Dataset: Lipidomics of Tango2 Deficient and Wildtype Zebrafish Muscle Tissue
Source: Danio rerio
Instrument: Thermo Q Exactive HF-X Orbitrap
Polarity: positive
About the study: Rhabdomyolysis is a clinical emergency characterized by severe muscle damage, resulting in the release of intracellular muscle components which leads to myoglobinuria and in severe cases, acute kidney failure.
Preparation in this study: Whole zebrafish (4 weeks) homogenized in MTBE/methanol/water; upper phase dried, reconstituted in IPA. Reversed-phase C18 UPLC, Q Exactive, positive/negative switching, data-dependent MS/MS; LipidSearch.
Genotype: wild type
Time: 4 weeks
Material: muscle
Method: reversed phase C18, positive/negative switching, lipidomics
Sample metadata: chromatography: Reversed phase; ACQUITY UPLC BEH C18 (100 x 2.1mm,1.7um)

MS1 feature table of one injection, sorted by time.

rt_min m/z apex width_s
13.16 874.7009 4.9e8 8
13.16 895.6790 2.6e8 11
13.16 911.6528 1.1e8 11
13.20 940.7394 3.7e8 11
13.23 826.6925 1.6e8 15
13.23 990.7556 8.6e7 8
13.25 593.4568 2.1e8 12
13.25 843.7322 1.1e8 7
13.27 621.4881 1.5e8 8
13.27 899.7126 1.3e8 12
13.27 902.7237 5.9e7 20
13.32 632.6344 2.3e8 7
13.34 852.7084 9.6e8 8
13.34 835.6820 1.1e8 7
13.34 557.4568 1.0e8 8
13.34 559.4727 8.3e7 7
13.34 857.6631 5.8e7 7
13.34 583.4724 5.8e7 12
13.36 864.7084 1.9e9 8
13.36 838.6927 1.0e9 7
13.36 599.5037 4.0e8 7
13.36 573.4881 2.5e8 7
13.36 565.4255 1.9e8 7
13.36 847.6815 1.5e8 8
13.36 869.6636 1.2e8 8
13.36 886.7268 9.5e7 11
13.36 821.6659 8.4e7 7
13.36 843.6483 6.4e7 7
13.38 543.4412 8.3e7 9
13.41 916.7396 1.3e9 15
13.41 921.6941 7.8e7 15
13.43 878.7238 6.6e8 13
13.43 966.7552 2.7e8 7
13.43 814.6925 2.1e8 16
13.43 861.6971 6.7e7 13
13.47 840.7081 1.2e9 12
13.47 571.4724 5.7e8 8
13.47 849.6973 4.0e8 11
13.47 871.6790 2.0e8 8
13.47 545.4568 1.9e8 9
13.47 823.6818 1.4e8 12
13.47 845.6634 6.8e7 12
13.47 887.6534 6.5e7 8
13.52 597.4880 8.1e8 12
13.52 595.4725 5.9e8 12
13.52 877.7197 1.3e8 15
13.52 926.7620 7.2e7 7
13.56 942.7553 4.3e8 9
13.56 567.4412 1.7e8 8
13.58 900.7434 2.6e8 7
13.58 992.7713 1.7e8 7
13.61 854.7241 1.3e9 12
13.61 559.4724 2.7e8 7
13.61 828.7085 1.8e8 17
13.61 904.7399 1.6e8 15
13.61 837.6976 1.6e8 12
13.61 859.6784 6.0e7 5
13.63 913.6687 5.9e7 16
13.65 892.7397 5.4e9 15
13.65 875.7129 6.3e8 15
13.65 593.4569 5.1e8 7
13.65 897.6947 2.0e8 16
13.67 866.7240 3.2e9 19
13.72 585.4881 1.9e8 11
13.72 863.7129 1.5e8 12
13.74 880.7397 1.2e9 12
13.74 930.7549 7.2e7 12
13.76 816.7082 4.8e8 9
13.76 790.6926 1.3e8 7
13.76 521.4568 6.7e7 8
13.79 918.7552 2.2e9 8
13.79 901.7280 2.2e8 8
13.79 923.7106 1.1e8 8
13.79 587.5037 8.1e7 8
13.81 619.4724 1.5e8 7
13.81 623.5038 1.1e8 9
13.81 545.4569 1.1e8 11
13.83 842.7238 1.1e9 11
13.83 968.7713 1.7e8 8
13.83 547.4726 1.2e8 11
13.83 825.6976 1.2e8 11
13.83 874.6977 6.3e7 16
13.85 598.4915 2.5e8 8
13.88 899.7104 1.8e8 15
13.88 569.4568 1.5e8 8
13.90 894.7553 6.9e9 9
13.90 599.5037 1.3e9 11
13.90 877.7285 9.0e8 9
13.90 804.7081 7.8e7 13
13.92 595.4725 9.4e8 9
13.94 868.7397 4.3e9 13
13.94 573.4881 7.8e8 13
13.94 851.7129 5.2e8 12
13.96 944.7707 5.7e8 11
13.96 906.7552 2.4e8 23
13.96 873.6945 9.9e7 16
13.96 994.7866 8.8e7 7
13.99 863.6915 2.3e8 7
13.99 968.7710 2.0e8 5
13.99 881.7256 9.2e7 5
14.01 903.7437 1.8e8 13
14.01 621.4881 1.6e8 13
14.01 625.5193 1.1e8 12
14.05 882.7554 2.3e9 9
14.05 587.5037 3.7e8 8
14.05 865.7294 2.6e8 9
14.05 887.7102 8.4e7 8
14.08 856.7396 1.4e9 12
14.08 830.7238 4.7e8 13
14.08 932.7711 2.2e8 8
14.08 839.7132 1.4e8 12
14.08 557.4568 1.2e8 8
14.08 561.4883 1.1e8 12
14.08 585.4880 9.6e7 13
14.08 583.4723 8.6e7 9
14.10 593.4570 6.9e7 7
14.12 920.7706 1.9e9 15
14.12 908.7710 3.4e8 20
14.12 577.5190 9.5e7 5
14.12 971.7901 8.3e7 15
14.12 925.7254 6.6e7 13
14.12 792.7084 5.6e7 9
14.16 972.8011 8.7e7 12
14.16 547.4729 8.3e7 11
14.19 844.7395 2.6e9 7
14.19 571.4725 6.9e8 7
14.19 818.7238 5.0e8 11
14.19 549.4882 3.4e8 7
14.19 545.4569 2.3e8 8
14.19 827.7131 2.1e8 7
14.19 875.7107 1.2e8 12
14.19 849.6946 9.2e7 7
14.21 523.4725 6.8e7 11
14.23 879.7441 6.1e8 12
14.25 896.7709 5.4e9 12
14.25 870.7553 4.4e9 11
14.25 597.4881 8.8e8 8
14.25 575.5037 5.0e8 12
14.25 853.7286 4.7e8 11
14.28 946.7865 4.7e8 11
14.30 905.7590 1.4e8 16
14.30 627.5350 1.0e8 7
14.32 858.7552 2.0e9 12
14.32 559.4723 3.5e8 11
14.32 563.5036 2.4e8 12
14.32 841.7286 1.5e8 12
14.32 815.7128 7.0e7 9
14.34 832.7394 1.1e9 9
14.34 595.4724 1.8e8 7
14.34 537.4881 1.4e8 9
14.34 901.7259 1.1e8 20
14.39 561.4883 6.7e7 15
14.41 884.7708 2.0e9 11
14.41 585.4880 3.2e8 9
14.41 589.5194 2.2e8 11
14.41 867.7442 1.8e8 11
14.41 934.7865 1.7e8 9
14.41 861.7670 8.4e7 13
14.41 863.7100 6.5e7 12
14.43 910.7868 3.6e8 12
14.43 587.5038 1.8e8 12
14.43 974.8188 8.5e7 9
14.43 889.7258 7.5e7 9
14.46 922.7862 1.2e9 17
14.46 949.7874 4.9e8 5
14.48 623.5037 1.6e8 8
14.48 794.7239 1.1e8 7
14.48 521.4568 7.3e7 8
14.50 820.7395 3.9e8 9
14.50 549.4883 2.5e8 8
14.50 547.4725 1.7e8 8
14.52 575.5038 5.6e8 9
14.52 523.4727 6.2e7 8
14.54 903.7418 1.1e8 13
14.57 898.7866 6.9e9 9
14.57 881.7598 5.5e8 11
14.57 877.7258 9.0e7 17
14.59 872.7710 6.1e9 9
14.59 599.5038 2.2e9 9
14.59 603.5351 6.3e8 11
14.59 855.7444 5.2e8 9
14.61 573.4882 1.3e9 12
14.61 577.5194 7.6e8 9
14.63 846.7554 1.9e9 15
14.63 551.5038 2.8e8 8
14.63 829.7287 1.3e8 8
14.63 849.7650 6.9e7 15
14.63 878.7297 5.7e7 16
14.66 948.8022 3.0e8 11
14.66 597.4880 1.4e8 11
14.66 623.5039 6.1e7 11
14.68 834.7551 4.3e8 12
14.68 625.5193 1.3e8 13
14.68 808.7397 9.5e7 13
14.68 907.7747 8.5e7 13
14.68 535.4724 5.9e7 13
14.72 886.7865 3.0e9 11
14.72 860.7709 2.6e9 8
14.72 587.5037 6.3e8 11
14.72 591.5350 3.1e8 11
